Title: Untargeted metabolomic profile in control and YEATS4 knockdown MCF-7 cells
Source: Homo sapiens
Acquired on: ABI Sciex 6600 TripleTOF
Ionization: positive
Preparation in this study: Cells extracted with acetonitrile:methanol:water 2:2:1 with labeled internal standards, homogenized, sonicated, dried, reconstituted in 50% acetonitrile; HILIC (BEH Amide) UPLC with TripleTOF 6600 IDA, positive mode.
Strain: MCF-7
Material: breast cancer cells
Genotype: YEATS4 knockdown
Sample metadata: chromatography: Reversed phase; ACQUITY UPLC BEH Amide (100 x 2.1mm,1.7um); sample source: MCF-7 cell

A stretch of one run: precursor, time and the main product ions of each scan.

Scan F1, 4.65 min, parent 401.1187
56.9670	409
70.0651	1296
86.1010	327
133.0002	327
141.1055	1351
147.9852	1294
163.9769	245
169.1002	2302
174.0242	409
176.0471	409
185.1343	327
202.0243	518
206.0210	677
220.0349	10000
233.1539	327
238.0506	994
284.1001	409
288.2081	327
300.0319	409
356.0904	409
384.0922	327
401.1136	1131

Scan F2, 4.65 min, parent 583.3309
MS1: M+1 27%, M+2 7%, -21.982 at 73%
141.1005	215
147.9904	215
169.1020	322
172.0221	107
186.9342	107
206.0129	107
213.7802	107
215.1488	215
220.0308	637
238.0419	215
305.1314	215
401.1192	537
402.1190	1381
425.1456	215
436.2724	322
464.2713	322
482.2999	215
510.1122	215
521.3431	215
565.3088	322
576.8719	215
583.3302	10000

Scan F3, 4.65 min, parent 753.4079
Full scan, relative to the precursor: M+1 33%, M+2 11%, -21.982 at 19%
150.9231	75
169.9950	75
174.9319	75
182.9551	75
185.9574	75
222.0219	75
258.9936	75
263.9681	75
271.0707	75
272.3355	75
316.9861	75
327.3864	75
366.2903	75
373.9635	75
436.2635	150
512.0471	150
572.1257	225
573.0706	150
578.1046	150
583.3200	817
598.9899	150
753.4022	10000

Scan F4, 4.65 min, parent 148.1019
41.0422	267
42.0376	534
44.0522	267
45.0351	267
46.0318	1722
46.9970	267
56.0521	400
57.0721	267
59.0553	267
60.0454	267
65.0403	267
66.0461	267
67.0573	1855
69.0595	267
71.0509	534
74.0251	10000
84.0826	667
85.0493	400
91.0580	267
92.0625	712
120.0575	534

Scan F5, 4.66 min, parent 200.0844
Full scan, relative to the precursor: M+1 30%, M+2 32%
54.9882	376
71.9504	291
72.0793	291
74.0251	233
83.0011	333
91.0567	291
98.9771	10000
101.0106	233
111.0094	233
118.0686	1816
119.0741	1357
154.0487	1765

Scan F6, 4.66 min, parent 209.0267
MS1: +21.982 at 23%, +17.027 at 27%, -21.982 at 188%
54.9851	1002
56.9649	3008
71.9540	1002
80.9563	1002
83.0023	1002
88.0867	1002
91.0553	1002
98.9785	10000
115.0373	1002
116.9854	1002
117.9465	1002
118.0717	2004
121.0312	1002
121.9963	3008
132.0490	1002
140.0060	2004
144.0287	859
148.0076	1002
154.0504	2004
166.0803	1002
193.1473	1002
194.1643	1002

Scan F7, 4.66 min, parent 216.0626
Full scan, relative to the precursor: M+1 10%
54.9882	475
56.9660	891
67.9811	237
71.9540	356
72.0816	237
72.9613	237
83.9796	237
84.9625	356
93.9955	237
98.9771	10000
116.9854	237
126.0324	237
139.0117	237
156.0419	237

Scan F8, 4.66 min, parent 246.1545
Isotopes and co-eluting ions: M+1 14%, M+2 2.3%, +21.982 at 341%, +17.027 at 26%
56.9670	341
85.0299	544
86.0984	10000
87.0570	2271
98.9771	427
115.0523	427
132.1088	1995
143.1228	1934
163.9734	1526
181.9814	256
189.1254	256

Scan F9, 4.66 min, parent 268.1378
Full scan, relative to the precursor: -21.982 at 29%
86.0984	645
87.0609	322
124.0116	322
132.1007	322
136.0664	4170
155.0463	10000
163.9734	322
223.9843	322

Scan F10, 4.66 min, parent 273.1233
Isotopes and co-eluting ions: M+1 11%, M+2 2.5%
44.9296	241
56.9660	4592
71.9660	241
72.0816	724
72.9613	966
81.9965	241
83.9757	241
84.9651	483
93.9982	483
96.9975	1207
98.9771	483
100.0665	241
110.0328	483
126.0261	1696
128.0346	483
136.0648	483
138.0242	724
139.0100	724
156.0366	10000
174.0484	1207
198.9639	483
273.1272	483

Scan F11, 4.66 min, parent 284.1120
57.0668	1714
65.0607	1714
67.9463	1714
70.0628	3999
91.0446	2000
102.9735	2000
126.0277	3999
136.0763	2000
139.0166	2000
151.0165	2000
152.0632	10000
156.0401	7998
160.0328	2000
163.9698	2000
166.0404	2000
169.0693	2000
178.0237	2000
181.0517	2000
192.0570	2000
196.9944	3999
210.0101	2000
277.9350	2000

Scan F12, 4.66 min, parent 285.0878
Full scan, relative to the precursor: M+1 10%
56.9670	1611
67.9834	209
72.0804	209
72.9613	314
82.9818	209
96.0132	209
96.9975	209
110.0343	209
121.9948	5454
124.0101	209
126.0245	655
128.0457	209
140.0076	10000
150.9509	919
156.0383	3103
157.9648	209
168.0038	8145
174.0502	668
186.0170	418
191.0514	209
239.0819	1093
257.0884	314

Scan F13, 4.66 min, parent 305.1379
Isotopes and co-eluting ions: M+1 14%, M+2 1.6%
83.0625	1547
95.0640	1921
110.0741	5962
112.0900	5747
124.0805	3054
150.0612	10000
152.0735	1205
156.0822	1870
199.0908	2267
200.0895	1611
204.1193	681
214.1072	3118
226.1074	3743
232.1188	3247
242.1054	1005
243.1320	3765
244.1191	2722
259.1295	961
261.1423	1267
270.0977	6221
288.1105	1093
305.1365	1304

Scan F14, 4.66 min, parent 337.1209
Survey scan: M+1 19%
72.0852	895
95.0626	1118
110.0755	4053
112.0914	3958
124.0789	1406
131.0561	1517
147.9854	3115
150.0595	5347
152.0805	895
156.0752	2769
199.0988	1118
200.0895	1241
202.0245	1390
214.1051	2764
220.0330	10000
226.1031	2173
232.1124	4819
243.1320	2971
244.1147	1815
270.1023	6123
292.0984	1305
305.1464	1666

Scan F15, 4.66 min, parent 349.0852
56.9670	445
121.9948	712
133.0036	317
140.0043	726
147.0193	253
147.9871	2435
165.9988	409
168.0020	1020
174.0317	525
176.0416	783
192.0434	463
202.0245	1129
206.0151	635
220.0330	10000
238.0465	892
304.0622	253
331.0790	317
349.0871	513

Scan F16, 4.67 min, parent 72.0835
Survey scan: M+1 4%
42.0358	10000
44.0512	274
55.0570	1173
56.0521	3801
57.0593	5928
72.0828	235

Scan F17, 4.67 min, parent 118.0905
42.0349	318
55.0560	10000
56.0511	559
57.0593	2235
72.0828	7744

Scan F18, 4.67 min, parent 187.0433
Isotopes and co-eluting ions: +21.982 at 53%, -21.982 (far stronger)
45.0351	257
53.0413	223
55.0560	9062
56.0521	587
57.0593	3245
72.0828	8081
94.9914	4924
113.0024	10000

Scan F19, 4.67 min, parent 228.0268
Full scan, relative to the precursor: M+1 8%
45.0351	305
54.9861	305
56.9681	762
71.9564	305
83.0625	762
93.0428	457
94.9900	762
96.0187	305
98.9771	3657
110.0741	10000
111.0553	305
113.0039	762
121.9948	4358
127.9567	305
140.0076	911
156.0805	610
168.0020	457
182.0989	457

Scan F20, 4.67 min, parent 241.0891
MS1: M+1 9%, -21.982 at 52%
54.9861	255
72.0840	514
82.9985	275
98.9785	10000
123.0541	456
154.0749	204
169.0601	204

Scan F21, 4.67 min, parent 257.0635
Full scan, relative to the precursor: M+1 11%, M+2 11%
54.9861	318
56.9670	529
71.9552	212
72.0828	423
72.9625	212
83.9783	212
86.1011	529
96.9975	212
98.9771	10000
110.0298	318
116.0070	212
116.9884	212
123.0573	318
126.0293	212
128.0425	212
138.0325	318
139.0117	529
151.0476	318
154.9431	318
156.0366	1643
174.0521	423
216.0611	529

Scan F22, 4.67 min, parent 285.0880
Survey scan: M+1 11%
56.9670	1166
72.0840	293
72.9625	293
96.9989	293
98.9785	390
121.9963	5386
140.0076	10000
150.9543	293
156.0366	3188
168.0020	7437
174.0558	293
186.0151	488
239.0797	1392
257.0907	390

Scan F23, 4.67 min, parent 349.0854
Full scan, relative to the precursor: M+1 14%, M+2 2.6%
56.9660	1001
83.9770	315
121.9948	524
133.0036	315
140.0060	1323
147.0858	315
147.9888	2659
156.0366	315
163.0084	315
165.9969	315
168.0020	2751
172.0112	420
174.0299	420
176.0435	784
192.0376	809
202.0305	996
206.0251	781
220.0372	10000
238.0465	1051
304.0573	420
331.0688	420
349.0845	657

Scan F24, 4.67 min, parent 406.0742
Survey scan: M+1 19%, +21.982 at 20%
118.9253	923
147.9836	1384
150.9509	5781
165.0621	461
167.9965	461
168.9669	461
192.9657	2307
206.0191	923
206.9804	3352
213.0679	923
220.0289	3604
224.9951	10000
241.0852	923
243.0027	1384
259.1137	923
277.1156	1846
287.0071	3010
314.0258	923
318.0131	923
332.0335	5229
374.0508	2307
406.0802	1384

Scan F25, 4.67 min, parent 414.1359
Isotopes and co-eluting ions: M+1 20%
121.9948	341
140.0060	615
150.9509	256
156.0366	256
168.0001	3416
186.0112	256
224.9972	341
239.0754	1536
257.0907	792
285.0866	10000
288.9962	256
297.0576	426
303.0950	731

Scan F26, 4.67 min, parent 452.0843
87.9140	1455
129.9227	728
165.0640	728
168.0074	2183
182.0875	1455
186.0553	728
213.0412	728
223.9717	728
238.8820	728
239.0754	1455
251.0448	1455
257.0907	728
261.9969	728
282.0715	1455
285.0913	4765
323.0326	9791
323.1387	2910
335.0030	10000
335.1600	1455
341.0440	2183
353.0131	1455
434.0856	1455

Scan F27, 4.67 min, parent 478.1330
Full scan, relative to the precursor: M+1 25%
147.9888	253
182.0856	380
220.0351	3354
238.0508	253
288.9938	253
304.0549	253
323.0503	253
331.0688	380
332.0412	253
334.9927	253
349.0845	10000
379.2246	253
436.1201	253
437.1097	1107
448.0131	380
452.0827	721
460.0208	253

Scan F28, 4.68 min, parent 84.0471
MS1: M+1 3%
40.0213	2142
41.0421	5000
42.0367	7500
43.0560	5000
44.0027	2142
45.0643	2500
46.0670	2142
46.9151	2142
48.9671	2142
51.9436	2142
52.9420	2142
53.9313	2142
54.0315	2500
55.0330	2142
56.0563	7500
61.9729	2142
64.0196	2142
67.0572	2142
68.0505	5000
69.0605	2142
69.8840	2142
84.0490	10000

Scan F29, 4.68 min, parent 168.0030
41.0043	966
43.0108	966
43.9216	966
49.0360	966
56.0499	3862
56.9669	2896
65.0266	966
70.0686	966
71.0555	966
77.0368	966
81.0523	966
84.0451	10000
94.0716	966
103.0632	2896
105.0688	966
106.9993	966
108.0062	966
112.0615	966
118.8409	966
120.0851	3862
122.0877	2896
124.0240	966

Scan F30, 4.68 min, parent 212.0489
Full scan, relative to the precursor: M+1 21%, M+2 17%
44.0418	1810
45.0322	1810
71.9968	1810
81.9849	1810
83.0022	9052
84.0438	1810
95.0638	1810
109.0765	1810
110.0651	1810
120.0928	1810
122.0520	1810
124.0913	10000
126.0386	1810
139.0181	1810
150.8799	1552
153.0663	1810
166.0420	5431
167.0885	5431
168.0946	3621
170.0939	1810
195.0776	1810
196.1863	1810

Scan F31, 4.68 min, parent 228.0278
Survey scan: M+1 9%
83.0624	737
93.0480	532
95.0625	729
98.9784	625
110.0739	10000
111.0596	434
121.9961	553
140.0058	500
156.0803	914
182.1024	308

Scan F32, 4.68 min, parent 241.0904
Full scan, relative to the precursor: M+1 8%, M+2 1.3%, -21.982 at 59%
54.9871	407
72.0803	536
98.9770	10000
110.0739	753
123.0586	464
154.0781	234

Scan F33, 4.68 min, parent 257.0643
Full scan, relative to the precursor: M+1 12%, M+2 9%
56.9637	427
72.0863	256
72.9600	256
86.1009	620
93.9994	256
98.9798	10000
139.0131	342
151.0560	256
156.0381	1226

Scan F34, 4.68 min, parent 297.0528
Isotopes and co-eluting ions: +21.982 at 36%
54.0046	1071
56.9627	1071
65.0221	1071
72.0839	1071
84.0477	1071
86.0983	1071
98.9784	8599
121.9946	2142
123.0727	1071
140.0041	5356
148.0535	1071
156.0364	2142
161.0119	1071
165.8863	1071
168.0017	10000
174.0463	1071
191.0104	2142
195.8675	1071
196.9508	1071
216.0566	1071
238.0288	1071
251.0444	2142

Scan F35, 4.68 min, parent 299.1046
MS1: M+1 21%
46.0508	1268
50.9277	1268
56.9648	2537
72.0839	3806
72.9588	1268
82.9984	1268
84.0554	1268
98.9756	2537
108.0164	1268
109.0648	1268
121.9977	3806
136.0793	7793
140.0074	10000
147.0497	2537
156.0416	3806
165.0619	5073
168.0017	5073
170.0554	2537
191.0725	6948
196.0308	2537
220.0348	2537
253.0905	2537

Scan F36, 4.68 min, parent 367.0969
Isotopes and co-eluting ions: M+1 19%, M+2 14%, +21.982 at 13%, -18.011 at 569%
56.9669	378
67.9821	378
70.0674	378
112.0109	2712
124.0083	944
133.0018	378
147.9868	1835
156.0030	10000
172.0183	378
174.0296	378
176.1514	566
181.9527	378
190.0947	378
191.0725	378
220.0369	8379
238.0505	566
265.9811	944
292.0620	944
293.0908	756
305.0968	566
307.0613	566
337.0842	2712

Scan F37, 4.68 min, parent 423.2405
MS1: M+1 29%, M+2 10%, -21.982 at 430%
112.0080	496
122.0272	496
124.0068	496
136.0416	248
140.1272	248
142.0502	248
154.0886	248
156.0030	496
161.9477	248
165.0529	248
174.0129	496
220.0348	991
235.1171	496
276.1779	2035
304.1745	1239
322.1865	2749
337.0429	496
361.0533	496
361.2269	1375
379.1995	991
405.2332	743
423.2408	10000

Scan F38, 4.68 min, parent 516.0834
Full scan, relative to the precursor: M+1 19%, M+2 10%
71.0247	1053
75.0369	1053
118.0853	1053
132.0989	1053
197.1263	1053
197.9599	1053
201.1323	1053
211.1620	1053
225.2520	1053
239.1337	1053
273.9961	2106
284.9723	1053
289.1153	2106
291.1380	1053
292.7276	1053
298.1870	1053
306.0672	1053
322.1865	2106
334.9974	2106
387.0281	3157
423.2495	4211
516.0839	10000

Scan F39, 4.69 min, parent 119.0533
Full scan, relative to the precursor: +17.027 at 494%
42.0348	288
54.0449	230
55.0559	3223
56.0605	10000
57.0582	1420
58.0615	1541
65.0402	734
72.0827	2246
73.0873	6680
91.0552	1011

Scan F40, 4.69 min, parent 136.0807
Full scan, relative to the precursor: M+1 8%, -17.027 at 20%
65.0379	1605
77.0393	330
91.0552	10000
94.0430	264
107.0488	1847
109.0134	264
119.0386	1503

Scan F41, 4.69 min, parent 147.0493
41.0394	606
42.0112	260
43.9123	260
44.9841	260
45.9583	260
56.0520	606
58.0679	910
64.9280	910
65.0402	3984
67.0572	606
69.0360	606
75.0210	303
77.0417	606
84.0838	7031
85.0894	303
86.0605	303
91.0552	10000
101.0373	303
102.9348	303
103.0603	303
107.0502	303
119.0509	1516

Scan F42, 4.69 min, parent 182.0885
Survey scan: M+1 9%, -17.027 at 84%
77.0417	501
91.0565	10000
95.0515	3337
107.0517	362
118.0685	292
119.0539	4539
123.0477	4006
136.0810	3000
147.0497	247

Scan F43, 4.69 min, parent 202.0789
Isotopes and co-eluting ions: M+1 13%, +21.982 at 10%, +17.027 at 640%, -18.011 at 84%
53.0382	240
65.0391	240
77.0417	400
91.0565	10000
95.0515	3044
98.9770	320
107.0517	400
109.0706	320
118.0685	721
119.0524	3950
123.0493	4707
136.0810	4990
147.0429	320
156.0399	946

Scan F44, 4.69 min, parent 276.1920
41.0394	268
56.0499	268
56.9680	536
60.0835	536
69.0711	1550
72.0851	536
73.0645	536
76.9443	268
84.0451	2927
85.0285	10000
86.0983	1830
97.0666	1665
98.9784	5981
103.0432	536
115.0793	2257
130.0523	1071
143.1259	804
144.1095	536
156.0399	1071
174.0537	536
216.0628	1071
276.1895	804

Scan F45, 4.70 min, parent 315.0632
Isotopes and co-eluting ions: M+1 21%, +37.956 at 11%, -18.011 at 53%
56.9659	1473
72.0803	1473
72.9576	2947
83.1072	1473
85.0336	1473
96.0419	1473
97.0721	1473
98.9770	5894
102.9305	1473
114.9407	1473
120.9506	1473
121.9930	2947
124.0130	4421
140.0058	2947
156.0381	10000
157.0439	4421
167.9999	7368
174.0463	4421
214.9652	2947
256.9709	4421
273.1198	4421
274.1311	4421

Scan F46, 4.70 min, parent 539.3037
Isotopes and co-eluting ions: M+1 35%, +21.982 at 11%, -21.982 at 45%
71.0330	99
73.0488	198
156.0364	198
157.0439	99
221.0888	99
223.0889	198
245.2069	99
257.0971	99
268.1376	99
281.0618	198
282.0688	198
283.0562	99
284.0407	99
305.9566	99
327.9814	99
351.1904	198
367.2537	198
422.2208	198
440.2262	1985
495.2682	396
521.2914	198
539.3008	10000

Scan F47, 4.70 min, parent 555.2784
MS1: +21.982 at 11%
177.0310	149
184.0858	149
197.8887	149
244.1166	149
275.9654	149
317.9725	149
351.2615	149
356.1035	149
367.1379	149
374.0149	149
405.9097	149
408.0446	149
418.4463	298
420.0923	149
422.0533	149
424.1086	149
440.2233	447
456.2180	298
491.1203	298
511.2234	298
539.3041	2219
555.2722	10000

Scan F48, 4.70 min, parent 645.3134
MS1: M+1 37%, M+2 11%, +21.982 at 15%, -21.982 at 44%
85.0285	176
107.9989	176
147.8963	176
153.1341	176
296.9046	176
297.7988	176
353.0100	176
355.0222	176
360.1406	176
374.1318	176
398.3205	176
408.4733	176
416.6801	176
440.4946	176
482.2564	352
498.0431	352
528.1322	352
555.2855	1049
585.1335	352
615.2888	705
643.3789	352
645.3160	10000

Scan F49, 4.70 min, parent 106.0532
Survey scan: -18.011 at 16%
40.9153	2142
41.0413	5000
42.0349	5000
43.0210	2142
43.9766	2142
45.0625	2500
45.9431	2142
46.0480	2142
50.9969	2142
51.8991	2142
56.0500	2142
57.0359	2142
58.0669	2142
59.9039	2142
60.0454	10000
61.0888	2142
63.9882	2142
64.9768	2142
65.9946	2142
66.9893	2142
77.0393	2500
78.0454	2500

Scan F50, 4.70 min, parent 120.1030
42.0349	388
43.0182	1837
44.0512	388
51.0260	291
53.0413	485
55.0580	1506
57.0593	1024
58.0669	7861
59.0736	4141
60.0835	897
61.0284	388
72.0816	1035
74.0868	388
77.0406	3621
91.0566	1930
92.0193	291
102.0940	10000
103.0561	4048
105.0488	291
120.1068	291

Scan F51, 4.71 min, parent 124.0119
42.0358	10000
54.0460	371
58.0680	371
71.9540	371
77.0418	371
78.0417	557
81.0536	557
82.9984	1843
101.0105	557
102.0925	557
103.0561	371
111.0078	1804

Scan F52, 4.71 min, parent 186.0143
56.9659	2000
72.0840	3999
83.0048	2000
84.0478	3999
84.9987	10000
94.0663	2000
95.0612	2000
97.0030	2000
101.0190	2000
102.9706	3999
106.0682	2000
111.0019	2000
112.0096	3999
112.8754	1714
113.0068	3999
115.9192	1714
124.0053	2000
126.0213	2000
127.0314	2000
134.9767	2000
156.0365	2000
165.1307	3999

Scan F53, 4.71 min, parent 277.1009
59.0617	850
72.0876	850
73.0897	850
85.0324	2551
86.0332	3401
97.0695	850
98.9771	10000
99.9821	850
101.9648	850
102.9178	850
106.0493	850
112.0125	850
116.0720	850
143.1193	850
157.0458	1700
158.0636	850
159.0032	850
160.0327	1700
172.9450	850
174.0242	850
185.8483	1700
277.0990	7310

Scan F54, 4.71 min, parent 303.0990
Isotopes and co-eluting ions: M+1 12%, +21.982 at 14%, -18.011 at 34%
56.9649	2355
71.0828	785
72.9672	785
86.0958	1570
94.0608	785
94.9242	785
98.9757	1570
110.0799	785
111.0004	785
112.0081	7119
119.0709	785
120.0575	785
124.0100	5571
136.0500	785
139.9992	785
142.0235	1570
156.0049	10000
202.0223	1570
221.0388	1570
229.1073	1570
241.0960	3140
277.1060	1570

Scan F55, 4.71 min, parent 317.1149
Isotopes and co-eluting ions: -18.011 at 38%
70.0651	2593
72.0804	2593
82.9984	1296
86.1023	1296
98.9799	6479
101.0105	1296
112.0110	3889
124.0116	10000
142.0185	2593
143.1193	2593
147.0840	5186
154.0678	2593
156.0031	9971
170.0537	2593
174.0446	2593
189.1292	2593
200.0815	5186
216.0609	5186
255.1181	2593
256.9711	6479
257.1446	3889
287.0998	2593

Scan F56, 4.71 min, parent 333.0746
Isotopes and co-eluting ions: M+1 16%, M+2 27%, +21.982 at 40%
50.0718	682
56.0500	1364
56.9670	682
73.0861	682
80.9701	682
97.0030	682
98.9771	5195
108.0486	1364
112.0096	6265
124.0116	3408
126.0292	1364
139.0182	1364
142.0219	1364
156.0383	10000
174.0464	2727
188.0311	1364
200.0854	1364
209.0762	1364
216.0568	2046
273.1270	4822
291.1335	1364
303.0067	1364

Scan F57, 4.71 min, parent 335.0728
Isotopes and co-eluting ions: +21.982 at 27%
56.9670	2500
72.0434	2500
86.0827	2500
98.9771	2500
112.0125	5000
119.9297	2500
124.0116	5000
139.0249	2500
147.0090	5000
149.0300	2500
156.0084	7500
157.9947	2500
162.0283	2500
171.1496	2500
173.9982	2500
188.0195	5000
196.9430	2500
204.0388	10000
206.0190	2500
215.9845	2500
218.0196	2500
273.1154	5000

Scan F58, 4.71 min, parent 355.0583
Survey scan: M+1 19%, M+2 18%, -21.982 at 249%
98.9729	795
137.1784	795
154.9325	795
161.9979	795
177.9861	3977
180.0149	795
180.9362	795
188.0426	795
193.0105	795
195.9857	795
196.9174	795
198.9638	1591
200.0099	795
206.0311	795
207.9985	1591
213.9755	795
214.9592	6724
256.0460	1591
270.9851	2386
277.0265	1591
295.0310	3181
314.0356	10000

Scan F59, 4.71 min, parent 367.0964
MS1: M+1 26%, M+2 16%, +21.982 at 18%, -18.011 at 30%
68.0332	619
112.0096	4241
124.0131	1855
136.0745	619
142.0252	619
144.0877	1237
147.9870	1237
155.9996	10000
162.1070	619
170.9547	619
176.0397	1237
176.1516	1237
202.0343	1237
206.0190	1855
220.0371	9424
238.0528	1237
244.1805	1237
256.0438	1237
292.0598	1237
293.0934	1237
295.0286	1237
337.0870	2474

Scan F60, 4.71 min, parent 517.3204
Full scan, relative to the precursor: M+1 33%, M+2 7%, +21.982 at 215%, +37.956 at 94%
86.0971	6797
173.1003	9546
189.1273	2717
200.1510	2717
215.1406	2717
220.0391	2717
224.1189	2717
228.1447	5435
254.1605	2717
269.1398	4077
271.1980	2717
280.0616	2717
282.0761	2717
283.1936	2717
287.1474	4077
290.1823	4077
311.1855	4077
329.1994	10000
354.2259	6797
382.2244	6797
400.2275	4077
499.3051	4077
